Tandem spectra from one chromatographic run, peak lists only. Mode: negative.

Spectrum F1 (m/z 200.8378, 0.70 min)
strong (>30%): 118.911

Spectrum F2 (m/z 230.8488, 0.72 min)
strong (>30%): 126.906

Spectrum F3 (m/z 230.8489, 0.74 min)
strong (>30%): 126.906

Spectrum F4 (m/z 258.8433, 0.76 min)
strong (>30%): 258.843 118.911

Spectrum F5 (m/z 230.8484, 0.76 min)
strong (>30%): 126.906

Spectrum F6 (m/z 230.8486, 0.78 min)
strong (>30%): 126.904

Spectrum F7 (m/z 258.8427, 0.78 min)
strong (>30%): 258.841

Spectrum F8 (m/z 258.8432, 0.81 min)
strong (>30%): 258.844 118.914

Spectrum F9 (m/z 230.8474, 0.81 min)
strong (>30%): 126.905

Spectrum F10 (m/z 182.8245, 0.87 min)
strong (>30%): 100.927

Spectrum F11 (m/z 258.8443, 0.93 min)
strong (>30%): 258.843 118.914

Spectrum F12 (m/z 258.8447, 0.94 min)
strong (>30%): 258.843

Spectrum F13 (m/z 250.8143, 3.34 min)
strong (>30%): 206.949

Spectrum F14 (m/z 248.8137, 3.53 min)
strong (>30%): 170.917

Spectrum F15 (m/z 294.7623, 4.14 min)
strong (>30%): 188.940

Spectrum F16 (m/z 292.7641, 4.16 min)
strong (>30%): 162.959

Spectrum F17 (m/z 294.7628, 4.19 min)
strong (>30%): 188.940

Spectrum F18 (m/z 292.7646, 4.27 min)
strong (>30%): 149.744

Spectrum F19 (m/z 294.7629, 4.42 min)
strong (>30%): 294.690

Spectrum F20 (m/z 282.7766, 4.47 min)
strong (>30%): 160.845

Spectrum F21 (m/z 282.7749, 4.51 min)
strong (>30%): 158.844

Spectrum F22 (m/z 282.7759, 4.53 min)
strong (>30%): 158.844

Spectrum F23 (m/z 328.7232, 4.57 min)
strong (>30%): 158.846

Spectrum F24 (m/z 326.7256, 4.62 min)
strong (>30%): 160.841 158.845
medium (5-30%): 182.822

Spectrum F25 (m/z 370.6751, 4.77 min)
strong (>30%): 158.845 160.845

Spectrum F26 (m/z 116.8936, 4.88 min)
strong (>30%): 116.925

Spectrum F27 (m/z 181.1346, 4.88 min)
strong (>30%): 180.841

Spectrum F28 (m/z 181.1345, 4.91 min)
strong (>30%): 100.921

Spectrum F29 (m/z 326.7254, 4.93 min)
strong (>30%): 160.843 158.844
medium (5-30%): 162.841 182.824

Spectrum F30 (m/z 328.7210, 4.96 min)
strong (>30%): 160.843 162.841
medium (5-30%): 158.845 184.817 182.825

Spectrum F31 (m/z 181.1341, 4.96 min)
strong (>30%): 180.842

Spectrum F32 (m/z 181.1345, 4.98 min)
strong (>30%): 180.842

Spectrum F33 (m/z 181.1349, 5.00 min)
strong (>30%): 180.841

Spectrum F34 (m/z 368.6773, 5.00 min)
strong (>30%): 158.846

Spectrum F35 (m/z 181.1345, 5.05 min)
strong (>30%): 180.842 179.846

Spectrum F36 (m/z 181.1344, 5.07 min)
strong (>30%): 180.838

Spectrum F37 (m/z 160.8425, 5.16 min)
strong (>30%): 160.844

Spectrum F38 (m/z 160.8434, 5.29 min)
strong (>30%): 160.842

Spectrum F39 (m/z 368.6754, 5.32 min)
strong (>30%): 158.844 160.843
medium (5-30%): 126.903 248.756

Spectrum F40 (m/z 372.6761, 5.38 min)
strong (>30%): 160.843 162.841 158.844
medium (5-30%): 250.754 126.904

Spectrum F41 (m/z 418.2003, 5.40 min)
strong (>30%): 418.197 126.905 190.098

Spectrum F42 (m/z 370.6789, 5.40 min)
strong (>30%): 160.844 158.845
medium (5-30%): 126.905 162.841
weak (<5%): 238.754

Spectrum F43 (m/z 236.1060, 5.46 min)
strong (>30%): 236.105

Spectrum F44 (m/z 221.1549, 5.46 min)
strong (>30%): 221.156

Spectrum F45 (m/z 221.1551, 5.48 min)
strong (>30%): 221.152

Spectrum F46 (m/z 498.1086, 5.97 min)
strong (>30%): 126.904 190.097 416.185 498.109 308.111

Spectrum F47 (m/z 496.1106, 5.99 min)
strong (>30%): 126.906 496.112 190.100 163.089 274.926

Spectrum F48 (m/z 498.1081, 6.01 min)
strong (>30%): 126.904 190.097 498.106

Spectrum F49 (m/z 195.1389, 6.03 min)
strong (>30%): 176.895

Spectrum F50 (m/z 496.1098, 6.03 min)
strong (>30%): 126.904
medium (5-30%): 487.494

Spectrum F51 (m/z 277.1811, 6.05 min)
strong (>30%): 277.185 126.903

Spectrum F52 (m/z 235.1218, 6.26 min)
strong (>30%): 235.119 177.091

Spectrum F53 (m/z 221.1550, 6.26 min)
strong (>30%): 221.154 126.906

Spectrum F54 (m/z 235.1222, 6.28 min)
strong (>30%): 235.121
medium (5-30%): 218.091

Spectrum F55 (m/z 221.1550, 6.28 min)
strong (>30%): 116.928

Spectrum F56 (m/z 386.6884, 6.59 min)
strong (>30%): 126.905

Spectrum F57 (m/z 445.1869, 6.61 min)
strong (>30%): 138.940

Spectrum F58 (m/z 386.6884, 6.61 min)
strong (>30%): 119.051

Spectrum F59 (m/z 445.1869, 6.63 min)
strong (>30%): 140.940

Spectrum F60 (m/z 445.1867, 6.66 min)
strong (>30%): 140.936 126.907

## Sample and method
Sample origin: Asparagopsis taxiformis
MS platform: Bruker timsTOF
Run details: time: Spring; material: gametophyte thalli; sampling year: 2023; month: 4; fractiontype: B'; chromatography: Reversed phase; Phenomenex Kinetex C18 (50 x 2.1mm,1.7um)
Project: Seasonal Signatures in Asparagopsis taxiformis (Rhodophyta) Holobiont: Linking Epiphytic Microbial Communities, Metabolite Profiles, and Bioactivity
